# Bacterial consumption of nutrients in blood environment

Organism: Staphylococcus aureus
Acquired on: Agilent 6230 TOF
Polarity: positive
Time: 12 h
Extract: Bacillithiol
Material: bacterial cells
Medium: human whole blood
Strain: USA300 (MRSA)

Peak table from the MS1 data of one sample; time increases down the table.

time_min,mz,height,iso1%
10.60,278.579,2.7e4,-
10.60,556.143,1.9e4,28
10.64,160.100,1.1e4,-
10.65,186.062,2.3e4,-
10.65,813.685,8.9e3,52
10.67,405.115,1.2e4,-
10.69,225.103,1.3e4,-
10.70,141.115,1.8e4,-
10.72,266.159,9.9e3,-
10.74,160.134,1.3e4,-
10.74,311.135,8.4e3,-
10.75,189.057,3.4e4,-
10.75,173.082,1.6e4,-
10.77,233.085,1.1e4,-
10.79,265.182,1.3e4,-
10.79,674.103,1.3e4,-
10.80,657.127,3.2e4,28
10.80,156.051,2.3e4,-
10.80,137.076,1.6e4,-
10.80,429.313,8.4e3,-
10.82,695.082,2.6e4,28
10.82,733.037,1.4e4,29
10.82,679.109,1.2e4,-
10.82,200.072,7.8e3,-
10.84,717.064,1.3e4,27
10.84,755.021,9.7e3,-
10.87,103.097,8.2e3,-
10.89,143.153,1.2e4,-
10.94,144.985,3.0e4,-
10.95,124.925,1.1e4,-
10.95,130.094,8.3e3,-
10.99,133.129,1.9e4,-
11.00,190.917,2.4e4,-
11.00,274.880,1.1e4,-
11.00,342.868,9.7e3,-
11.02,112.898,1.0e4,-
11.05,146.984,1.4e4,-
11.05,61.083,1.1e4,-
11.07,410.856,7.8e3,-
11.09,253.220,1.7e4,-
